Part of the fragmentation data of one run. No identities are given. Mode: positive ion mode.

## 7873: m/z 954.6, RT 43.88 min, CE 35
814.4, 100
581.6, 40
911.5, 35
613.6, 30
660.3, 30

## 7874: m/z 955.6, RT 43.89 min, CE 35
808.6, 100
675.1, 84
614.6, 79
909.4, 66
758.4, 64
596.2, 36

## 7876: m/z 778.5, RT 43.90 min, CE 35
518.3, 100
500.2, 74
722.7, 9
444.2, 8

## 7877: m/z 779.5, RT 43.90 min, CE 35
500.3, 100
518.3, 52
501.3, 49
595.5, 9
597.1, 8
519.5, 6

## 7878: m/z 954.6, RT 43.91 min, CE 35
716.5, 100
498.9, 42

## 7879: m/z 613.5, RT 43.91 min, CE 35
595.4, 100
521.5, 45
539.5, 28
503.3, 25
335.4, 11
543.4, 9
489.2, 9
557.5, 9
337.3, 8
529.5, 7
383.4, 6
577.4, 6
517.5, 6
333.2, 5
447.4, 5
241.3, 5
259.3, 5
475.3, 5
477.3, 5
491.3, 5
501.5, 5
369.2, 5
451.5, 4
433.3, 4
315.3, 4
585.4, 4
493.5, 4
297.3, 4
261.2, 4
515.2, 4
281.4, 4
487.4, 3
355.4, 3
395.3, 3
411.4, 3
377.4, 3

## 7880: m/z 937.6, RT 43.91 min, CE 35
681.3, 100
659.5, 53
491.2, 20
386.8, 19
479.3, 12
497.2, 12
665.1, 9
597.3, 7
682.6, 5
776.9, 4
640.5, 4

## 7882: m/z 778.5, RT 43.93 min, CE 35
518.3, 100
500.3, 95
595.6, 55
614.6, 21

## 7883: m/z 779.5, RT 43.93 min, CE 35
500.3, 100
518.2, 71
501.5, 51
519.5, 13
761.6, 4

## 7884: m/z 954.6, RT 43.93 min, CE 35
937.9, 100

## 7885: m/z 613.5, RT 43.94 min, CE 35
595.4, 100
521.5, 45
539.4, 30
503.4, 16
489.4, 9
337.3, 8
333.3, 8
529.4, 8
543.4, 7
557.5, 7
355.4, 6
341.4, 6
577.4, 6
335.2, 6
517.4, 6
351.3, 6
515.4, 5
477.3, 5
369.3, 5
241.3, 5
559.4, 5
475.3, 5
451.5, 5
491.4, 5
409.2, 4
395.3, 4
383.4, 4
375.4, 4
259.2, 4
327.3, 4
297.4, 4
299.4, 4
501.5, 4
431.4, 4
199.3, 4
185.3, 4

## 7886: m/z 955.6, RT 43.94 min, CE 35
860.9, 100
677.0, 53
560.1, 46
886.6, 19

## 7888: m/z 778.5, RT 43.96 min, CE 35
500.4, 100
518.5, 62
488.9, 41
494.2, 16
307.5, 15
441.0, 11

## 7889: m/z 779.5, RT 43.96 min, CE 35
500.3, 100
501.5, 67
519.2, 42
518.2, 36
595.7, 11
596.3, 4
594.9, 3

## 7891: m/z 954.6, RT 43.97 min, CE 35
501.8, 100
686.3, 53

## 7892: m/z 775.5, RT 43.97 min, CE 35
613.5, 100
611.6, 9
757.2, 9
721.4, 7
753.3, 7
679.4, 6
317.1, 5
659.4, 5
501.6, 5
351.3, 4
708.1, 4
759.6, 4
655.4, 4
491.9, 3

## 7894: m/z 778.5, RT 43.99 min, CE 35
500.3, 100
518.4, 57
594.9, 8

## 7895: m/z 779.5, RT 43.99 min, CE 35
500.4, 100
518.2, 51
501.4, 27
595.3, 19
519.3, 10
568.1, 9
497.4, 6
767.9, 6
331.1, 4

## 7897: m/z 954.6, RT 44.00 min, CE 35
815.3, 100
551.5, 28
438.3, 19

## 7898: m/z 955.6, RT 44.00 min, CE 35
518.4, 100
522.5, 97
676.2, 90
782.1, 84
336.5, 80
694.2, 49
677.7, 23

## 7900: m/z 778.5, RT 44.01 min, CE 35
500.5, 100
518.4, 65
765.5, 5

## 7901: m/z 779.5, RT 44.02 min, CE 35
500.3, 100
518.4, 62
501.4, 35
595.6, 16
519.4, 12
326.2, 6
444.2, 6

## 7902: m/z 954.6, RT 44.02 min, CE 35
613.6, 100
485.4, 45
475.6, 42
751.4, 27
676.2, 24
911.4, 15

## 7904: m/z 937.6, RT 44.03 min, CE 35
659.6, 100
681.4, 48
431.1, 19
513.4, 12
615.3, 11
500.4, 10
497.6, 8
920.4, 8

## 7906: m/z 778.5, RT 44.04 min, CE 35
500.3, 100
595.5, 34
518.5, 32
759.6, 27
585.9, 13
573.6, 11
566.6, 9

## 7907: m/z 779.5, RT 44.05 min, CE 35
500.4, 100
518.4, 73
519.4, 32
501.2, 30
260.3, 16
595.5, 12
501.9, 7
596.6, 6
317.5, 3

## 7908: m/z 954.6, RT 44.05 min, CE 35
659.2, 100
676.3, 90
911.3, 28

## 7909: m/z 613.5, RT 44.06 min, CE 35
595.4, 100
521.5, 50
539.5, 26
503.4, 25
337.4, 16
489.4, 11
335.4, 10
557.5, 9
577.5, 8
543.3, 8
517.5, 7
313.3, 6
243.4, 5
529.5, 5
341.4, 5
383.3, 5
199.2, 5
261.3, 5
559.5, 5
397.3, 5
463.3, 5
367.3, 4
429.4, 4
333.4, 4
381.4, 4
355.3, 4
259.3, 4
241.2, 4
227.3, 4
451.3, 4
571.5, 4
347.2, 4
585.4, 4
475.4, 4
213.3, 4
447.6, 4

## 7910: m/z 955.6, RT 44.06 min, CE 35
613.8, 100
439.6, 48
698.3, 47
726.5, 43
336.3, 24
897.3, 19
787.2, 19

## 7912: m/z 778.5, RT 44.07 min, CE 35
500.3, 100
518.4, 51
441.1, 23
403.2, 11
595.2, 10
659.5, 7
758.0, 4

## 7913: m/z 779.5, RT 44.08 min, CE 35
500.4, 100
518.3, 44
519.2, 23
501.6, 16
596.5, 6
282.1, 4

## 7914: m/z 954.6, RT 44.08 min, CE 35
757.5, 100
687.0, 36
432.9, 17
926.2, 16
673.1, 5
613.7, 4

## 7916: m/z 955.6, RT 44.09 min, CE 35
888.3, 100
793.0, 24
832.5, 12
677.4, 12
801.7, 12
632.4, 9
704.2, 7
744.7, 6
758.5, 4

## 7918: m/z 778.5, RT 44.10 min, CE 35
500.3, 100
518.5, 72

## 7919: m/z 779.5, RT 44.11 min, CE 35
500.3, 100
518.3, 78
501.3, 40
441.3, 17
519.5, 10
595.7, 5
485.6, 5
697.4, 5
585.0, 4
443.7, 4
596.8, 3

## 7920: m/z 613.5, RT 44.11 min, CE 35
595.5, 100
521.5, 51
539.5, 32
503.4, 19
335.3, 12
529.4, 12
489.4, 11
557.5, 8
577.5, 8
241.2, 7
448.1, 7
383.4, 7
543.4, 7
337.4, 7
517.4, 6
475.4, 6
355.4, 6
333.2, 6
397.3, 6
501.4, 5
433.4, 5
341.4, 5
447.3, 5
369.3, 5
329.4, 5
515.4, 5
463.5, 5
525.4, 5
477.4, 5
389.3, 4
315.4, 4
531.3, 4
309.3, 4
185.3, 4
261.3, 4
423.3, 4

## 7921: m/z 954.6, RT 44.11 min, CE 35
699.9, 100
714.8, 63
659.1, 50
775.5, 42
940.4, 31
831.0, 30
624.4, 9

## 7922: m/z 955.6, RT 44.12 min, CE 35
920.4, 100
458.2, 95
461.0, 83
461.7, 73
897.3, 61
865.1, 49
738.5, 42
694.7, 34

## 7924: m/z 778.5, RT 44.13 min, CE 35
500.4, 100
518.4, 19
595.5, 13
704.6, 9

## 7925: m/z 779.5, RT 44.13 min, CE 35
500.3, 100
518.2, 72
501.6, 44
595.7, 12
519.1, 11
